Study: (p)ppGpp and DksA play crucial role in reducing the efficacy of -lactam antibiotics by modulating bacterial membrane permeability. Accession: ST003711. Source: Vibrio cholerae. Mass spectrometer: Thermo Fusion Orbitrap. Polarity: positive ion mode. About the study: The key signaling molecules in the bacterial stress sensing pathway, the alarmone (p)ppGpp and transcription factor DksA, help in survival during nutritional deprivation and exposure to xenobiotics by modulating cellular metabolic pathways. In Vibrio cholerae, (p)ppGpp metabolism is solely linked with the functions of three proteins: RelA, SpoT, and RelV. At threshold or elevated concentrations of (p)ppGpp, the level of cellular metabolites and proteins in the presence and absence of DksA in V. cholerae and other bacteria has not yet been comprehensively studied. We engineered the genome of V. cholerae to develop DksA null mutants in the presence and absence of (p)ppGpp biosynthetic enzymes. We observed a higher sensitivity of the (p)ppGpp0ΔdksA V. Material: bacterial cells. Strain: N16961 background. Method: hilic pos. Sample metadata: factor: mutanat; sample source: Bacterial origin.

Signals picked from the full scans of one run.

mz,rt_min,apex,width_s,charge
114.8939,7.15,3.5e4,14,-
194.9048,7.15,3.5e4,9,-
572.7605,7.15,3.5e4,7,-
458.7893,7.15,3.3e4,9,-
278.8661,7.15,3.2e4,9,-
416.8955,7.15,3.2e4,9,-
434.8299,7.15,3.2e4,7,-
636.7403,7.15,3.0e4,9,-
610.8517,7.15,2.8e4,11,-
408.8060,7.15,2.8e4,7,-
268.8368,7.15,2.8e4,9,-
79.9899,7.15,2.7e4,11,-
616.7875,7.15,2.7e4,7,-
137.3670,7.15,2.6e4,7,-
210.8726,7.15,2.6e4,9,-
448.7596,7.15,2.6e4,7,-
674.6965,7.15,2.5e4,7,-
136.5156,7.15,2.5e4,7,-
483.0759,7.15,2.4e4,12,-
289.1412,7.15,2.3e4,14,-
606.7575,7.15,2.1e4,9,-
536.7655,7.15,2.1e4,9,-
772.6544,7.15,1.9e4,7,-
810.6098,7.15,1.8e4,7,-
512.7395,7.15,1.8e4,7,-
316.8032,7.15,1.7e4,7,-
556.7664,7.15,1.7e4,7,-
552.8096,7.15,1.6e4,7,-
710.6547,7.15,1.6e4,9,-
574.7399,7.15,1.5e4,7,-
400.8816,7.15,1.5e4,9,-
116.8910,7.15,1.4e4,14,-
650.6519,7.15,1.2e4,9,-
774.6531,7.15,1.2e4,7,-
658.7022,7.15,1.2e4,9,-
357.2403,7.15,1.2e4,14,-
618.7672,7.15,1.2e4,9,-
314.2173,7.18,4.2e4,16,-
454.8326,7.18,3.6e4,11,-
636.7221,7.18,2.8e4,9,-
168.8622,7.18,2.5e4,12,-
610.6974,7.18,2.4e4,9,-
648.6539,7.18,1.9e4,11,-
372.7521,7.18,1.7e4,9,-
136.9206,7.18,1.6e4,9,-
358.8535,7.18,1.5e4,9,-
315.2123,7.18,1.5e4,14,-
456.8303,7.18,1.2e4,7,-
273.1098,7.18,1.2e4,12,-
329.1727,7.18,1.1e4,12,-
371.2558,7.18,1.1e4,9,-
554.7888,7.18,1.1e4,9,-
301.1965,7.18,1.0e4,12,-
196.9524,7.18,9.8e3,32,-
298.8136,7.21,6.9e4,9,-
356.8556,7.21,5.6e4,11,-
314.8449,7.21,5.0e4,11,-
302.9046,7.21,4.4e4,12,-
276.9078,7.21,2.9e4,7,-
396.7907,7.21,1.8e4,11,-
456.8119,7.21,1.6e4,11,-
520.9195,7.30,7.0e4,7,-
164.9300,7.30,7.0e4,18,-
438.9165,7.30,6.7e4,16,-
202.9435,7.30,6.5e4,14,-
542.9273,7.30,6.5e4,12,-
504.8882,7.30,6.1e4,14,-
292.8764,7.30,5.9e4,5,-
624.9304,7.30,5.5e4,12,-
142.9481,7.30,5.2e4,9,-
460.9243,7.30,4.9e4,12,-
496.9009,7.30,4.8e4,16,-
286.9766,7.30,2.4e4,14,-
646.9127,7.33,6.9e4,12,-
596.9273,7.33,6.5e4,12,-
706.9331,7.33,5.9e4,12,-
602.9225,7.33,5.5e4,12,-
246.9331,7.33,4.7e4,12,-
791.8989,7.33,4.2e4,9,-
432.9218,7.33,4.1e4,12,-
712.9206,7.33,3.8e4,9,-
564.9093,7.33,3.7e4,14,-
637.9260,7.33,3.5e4,9,-
82.9450,7.33,3.1e4,16,-
684.9256,7.33,3.0e4,10,-
870.9393,7.33,3.0e4,9,-
352.9154,7.33,2.8e4,12,-
318.9365,7.33,2.1e4,12,-
678.9297,7.36,7.3e4,9,-
584.9434,7.36,6.6e4,7,-
666.9460,7.36,6.4e4,9,-
269.0537,7.36,6.0e4,10,-
502.9400,7.36,5.7e4,9,-
686.4363,7.36,5.6e4,9,-
543.9415,7.36,5.2e4,9,-
328.9542,7.36,5.0e4,10,-
187.0273,7.36,4.8e4,12,-
768.4390,7.36,4.1e4,9,-
105.0059,7.36,4.1e4,12,-
186.9639,7.36,3.9e4,12,-
104.9792,7.36,3.6e4,12,-
739.4185,7.36,3.2e4,7,-
162.9509,7.36,3.0e4,14,-
481.4287,7.36,3.0e4,9,-
269.0500,7.36,2.9e4,12,-
328.9362,7.36,2.4e4,12,-
516.9038,7.36,2.3e4,12,-
204.9405,7.36,2.3e4,14,-
294.9391,7.36,2.3e4,14,-
707.9483,7.39,7.5e4,9,-
633.4543,7.39,7.4e4,9,-
510.4497,7.39,7.3e4,9,-
657.9796,7.39,7.2e4,7,-
934.9694,7.39,7.1e4,7,-
555.9677,7.39,6.6e4,7,-
267.8298,7.39,6.2e4,5,-
861.9212,7.39,5.7e4,9,-
467.1021,7.39,5.7e4,16,-
797.4604,7.39,5.5e4,9,-
625.9448,7.39,5.2e4,9,-
727.4380,7.39,4.5e4,9,2
645.4344,7.39,4.3e4,9,2
868.9609,7.39,4.2e4,9,-
902.9233,7.39,4.1e4,9,-
404.9731,7.39,3.7e4,9,-
563.4314,7.39,3.5e4,9,-
492.9425,7.39,3.3e4,9,-
366.9499,7.39,2.3e4,10,-
640.9392,7.41,7.3e4,9,-
810.9186,7.41,7.1e4,12,-
882.9553,7.41,6.6e4,9,-
516.9667,7.41,6.3e4,10,-
742.9675,7.41,6.2e4,10,-
526.9470,7.41,6.1e4,9,-
804.9452,7.41,6.1e4,9,-
410.9571,7.41,5.9e4,9,-
599.9379,7.41,5.9e4,9,-
255.1567,7.41,5.8e4,16,-
719.9283,7.41,5.7e4,7,-
794.9232,7.41,5.3e4,9,-
742.9102,7.41,5.0e4,12,-
858.9942,7.41,4.8e4,7,-
816.9261,7.41,4.7e4,9,-
775.9246,7.41,4.3e4,9,-
270.9776,7.41,4.1e4,12,-
502.9710,7.41,4.1e4,10,-
598.9690,7.41,3.9e4,10,-
598.9904,7.41,3.8e4,9,-
604.4333,7.41,3.3e4,7,-
104.9805,7.41,3.3e4,10,-
481.9302,7.41,3.1e4,12,-
555.0001,7.41,3.0e4,7,-
482.9428,7.41,2.9e4,12,-
333.9555,7.41,2.7e4,12,-
251.9524,7.41,2.4e4,14,-
592.9404,7.41,2.3e4,7,-
203.0810,7.41,2.2e4,16,-
660.9066,7.44,5.9e4,12,-
570.9170,7.44,5.3e4,14,-
356.9134,7.44,3.9e4,14,-
310.9319,7.44,3.6e4,16,-
270.9124,7.44,3.2e4,14,-
244.9597,7.44,2.9e4,5,-
226.9046,7.47,6.3e4,7,-
332.8948,7.47,6.1e4,5,-
215.1254,7.47,5.4e4,23,-
226.9305,7.47,3.7e4,7,-
258.9358,7.47,3.4e4,7,-
324.9076,7.47,2.9e4,5,-
262.9814,7.47,2.2e4,7,-
186.9120,7.47,2.0e4,7,-
273.1671,7.47,1.9e4,9,-
290.8843,7.50,6.3e4,7,-
308.8504,7.50,5.4e4,7,-
242.8786,7.50,4.1e4,9,-
284.8891,7.50,2.4e4,7,-
348.8687,7.50,2.0e4,7,-
218.9174,7.50,1.8e4,11,-
454.8333,7.50,1.7e4,5,-
312.8922,7.50,1.5e4,5,-
244.8757,7.50,1.4e4,7,-
310.8476,7.50,1.4e4,7,-
324.8817,7.50,1.1e4,7,-
244.8707,7.50,1.0e4,9,-
203.0855,7.50,8.2e3,9,-
266.8657,7.53,4.7e4,12,-
200.8939,7.53,3.6e4,18,-
306.8582,7.53,1.9e4,9,-
350.8481,7.53,1.8e4,7,-
138.9384,7.53,1.8e4,30,-
202.8860,7.53,1.7e4,14,-
260.8447,7.53,1.5e4,9,-
283.0190,7.53,1.3e4,11,-
268.8639,7.53,1.0e4,5,-
408.8067,7.53,9.7e3,9,-
364.8167,7.53,9.6e3,7,-
262.8417,7.53,9.5e3,7,-
302.8344,7.53,9.0e3,9,-
340.8557,7.53,8.6e3,7,-
328.8660,7.53,7.0e3,11,-
194.8729,7.53,6.5e3,20,-
242.9046,7.53,5.7e3,16,-
162.8995,7.56,3.3e4,34,-
324.8244,7.56,3.1e4,11,-
180.9040,7.56,2.9e4,28,-
258.8526,7.56,2.7e4,14,-
96.9219,7.56,2.6e4,87,-
316.8112,7.56,2.0e4,12,-
276.8188,7.56,1.7e4,20,-
326.8217,7.56,1.6e4,11,-
300.8632,7.56,1.5e4,14,-
260.8497,7.56,1.2e4,11,-
318.8084,7.56,1.1e4,14,-
336.7745,7.56,1.1e4,12,-
98.9190,7.56,1.0e4,48,-
470.8070,7.56,1.0e4,7,-
382.7829,7.56,1.0e4,9,-
297.0582,7.56,9.8e3,138,-
322.8321,7.56,9.2e3,9,-
380.7908,7.56,7.3e3,11,-
400.7543,7.56,7.2e3,14,-
548.7812,7.56,6.7e3,9,-
298.8710,7.56,6.6e3,28,-
586.7376,7.56,5.9e3,14,-
340.7983,7.59,2.0e4,20,-
218.8600,7.59,2.0e4,28,-
156.0768,7.59,1.9e4,90,-
118.0864,7.59,1.7e4,761,-
376.2596,7.59,1.0e4,44,-
334.7772,7.59,9.6e3,12,-
398.7568,7.59,9.2e3,12,-
234.8913,7.59,9.1e3,37,-
364.8428,7.59,8.7e3,21,-
302.8424,7.59,6.9e3,14,-
422.8013,7.59,6.2e3,11,-
268.8055,7.59,5.7e3,27,-
460.7574,7.59,5.1e3,11,-
215.2230,7.62,2.5e4,172,1
231.0993,7.62,1.7e4,186,-
148.0605,7.62,1.7e4,80,-
111.0554,7.62,1.6e4,66,-
276.8239,7.62,1.2e4,30,-
334.7825,7.62,1.1e4,16,-
261.0370,7.62,1.1e4,74,-
278.8159,7.62,1.1e4,21,-
238.8626,7.62,8.8e3,20,-
564.7553,7.62,8.5e3,18,-
366.8220,7.62,7.5e3,16,-
284.8378,7.62,7.0e3,19,-
354.7458,7.62,6.1e3,28,-
220.8574,7.62,5.9e3,12,-
502.7549,7.62,5.7e3,28,-
131.1180,7.65,1.4e4,64,-
342.7958,7.65,9.3e3,20,-
414.7308,7.65,8.3e3,27,-
318.8164,7.65,7.6e3,21,-
382.7959,7.65,6.8e3,30,-
402.7987,7.65,6.7e3,23,-
380.8167,7.65,6.2e3,21,-
282.8397,7.68,2.5e4,28,-
74.0602,7.68,2.3e4,119,-
274.8265,7.68,2.2e4,35,-
332.7851,7.68,1.9e4,23,-
352.7484,7.68,1.0e4,25,-
292.7980,7.68,1.0e4,197,-
274.2741,7.68,1.0e4,66,-
350.7512,7.68,9.1e3,35,-
390.7696,7.68,7.0e3,48,-
108.0557,7.68,6.8e3,74,-
602.7115,7.68,6.5e3,19,-
492.7053,7.68,5.9e3,51,-
312.7952,7.68,5.9e3,19,-
202.8920,7.68,5.3e3,18,-
260.8577,7.68,5.1e3,18,-
292.7926,7.71,1.9e4,57,-
298.8136,7.71,1.6e4,78,-
127.1231,7.71,1.5e4,39,-
132.1020,7.71,1.5e4,474,-
358.9800,7.71,1.4e4,103,-
316.8370,7.71,1.0e4,43,-
278.9555,7.71,9.5e3,23,-
284.7794,7.71,9.3e3,66,-
399.1446,7.71,8.5e3,19,-
416.2150,7.71,8.4e3,129,-
278.0637,7.71,7.1e3,35,-
418.7726,7.71,6.9e3,39,-
84.0809,7.71,6.3e3,43,-
174.1601,7.71,6.0e3,71,-
538.7318,7.71,5.5e3,14,-
376.7933,7.71,5.5e3,9,-
288.7739,7.71,5.3e3,30,-
478.7288,7.71,5.1e3,14,-
203.2230,7.74,4.5e4,722,-
158.9220,7.74,1.8e4,55,-
294.7899,7.74,1.4e4,46,-
152.8883,7.74,8.6e3,113,-
247.1653,7.74,7.2e3,32,-
578.6854,7.74,6.1e3,11,-
300.8117,7.74,5.9e3,53,-
416.7283,7.74,5.7e3,35,-
426.6810,7.74,5.6e3,35,-
216.8678,7.77,1.9e4,117,-
271.1307,7.77,1.3e4,51,-
254.8365,7.77,1.2e4,39,-
236.8315,7.77,8.0e3,55,-
195.1220,7.77,7.0e3,48,-
315.2121,7.77,6.9e3,158,-
394.7465,7.77,5.7e3,41,-
256.8340,7.77,5.5e3,28,-
494.7026,7.77,5.4e3,32,-
393.2861,7.80,5.5e4,270,1
234.8339,7.80,1.8e4,175,-
356.7722,7.80,1.3e4,48,-
250.8653,7.80,1.1e4,214,-
476.7313,7.80,6.1e3,27,-
430.7048,7.80,5.7e3,27,-
612.1817,7.80,5.5e3,14,-
438.8972,7.80,5.5e3,69,-
137.0459,7.83,1.5e4,167,-
473.2647,7.83,1.0e4,94,-
350.7565,7.83,8.2e3,58,-
320.9749,7.83,8.1e3,37,-
554.7058,7.83,8.1e3,48,-
358.7699,7.83,7.1e3,30,-
404.6990,7.83,7.0e3,44,-
141.1387,7.83,7.0e3,11,-
370.7199,7.83,6.5e3,82,-
611.1847,7.83,5.8e3,50,-
235.1905,7.83,5.7e3,23,-
268.1041,7.83,5.0e3,20,-
196.8779,7.86,3.6e4,87,-
366.7250,7.86,1.2e4,34,-
286.7767,7.86,9.1e3,78,-
210.8469,7.86,8.4e3,50,-
274.2459,7.86,5.7e3,35,-
270.8026,7.86,5.1e3,30,-
432.2382,7.89,4.0e4,211,1
368.7225,7.89,1.5e4,60,-
138.0663,7.89,1.1e4,76,-
169.0374,7.89,8.6e3,94,-
243.0265,7.89,7.7e3,73,-
358.7121,7.89,6.2e3,37,-
530.6793,7.89,6.0e3,46,-
580.7295,7.89,5.9e3,39,-
355.0115,7.89,5.1e3,23,-
568.6351,7.92,5.7e3,66,-
487.2190,7.92,5.1e3,23,-
328.7691,7.94,7.7e3,50,-
198.8760,7.94,5.9e3,67,-
518.7289,7.94,5.3e3,30,-
334.8086,7.94,5.2e3,43,-
392.7671,7.97,6.9e3,48,-
130.0500,7.97,5.8e3,25,-
348.7591,8.00,1.4e4,43,-
298.9930,8.00,9.6e3,92,-
330.7664,8.00,6.5e3,50,-
360.7093,8.00,6.2e3,229,-
466.6816,8.00,5.2e3,67,-
315.2531,8.00,5.1e3,12,-
148.6567,8.03,1.1e4,58,-
344.7432,8.03,9.7e3,105,-
336.9489,8.06,8.7e3,105,-
227.2230,8.06,7.7e3,39,-
176.0932,8.06,6.7e3,43,-
312.7615,8.06,5.5e3,80,-
302.7456,8.09,6.3e3,147,-
272.8080,8.09,6.2e3,60,-
346.7405,8.12,9.6e3,94,-
306.7400,8.12,5.5e3,128,-
332.8109,8.15,1.1e4,60,-
364.7330,8.18,9.5e3,282,-
420.6730,8.18,6.8e3,254,-
468.6790,8.18,6.7e3,129,-
331.0450,8.18,5.2e3,18,-
468.5817,8.18,5.1e3,12,-
89.1075,8.21,4.3e4,151,-
276.2534,8.21,9.6e3,128,-
323.2986,8.21,7.2e3,231,-
308.7844,8.21,6.4e3,89,-
176.8941,8.21,5.2e3,158,-
149.0234,8.24,3.3e4,96,-
270.8104,8.24,1.6e4,69,-
133.1336,8.24,9.4e3,37,-
195.1227,8.24,8.2e3,41,-
508.6792,8.24,5.1e3,27,-
415.2117,8.27,2.6e4,227,-
310.7639,8.27,1.6e4,373,-
212.8518,8.30,3.8e4,43,-
290.8004,8.30,1.7e4,293,-
378.6751,8.30,6.1e3,154,-
72.0809,8.33,6.0e4,152,-
136.0618,8.33,3.8e4,750,-
308.7665,8.33,1.9e4,291,-
386.6939,8.33,9.5e3,161,-
392.7489,8.33,7.3e3,53,-
406.7435,8.33,6.9e3,136,-
442.6550,8.33,6.8e3,57,-
112.0507,8.36,1.3e4,440,-
382.6988,8.36,1.3e4,266,-
214.8499,8.36,1.0e4,99,-
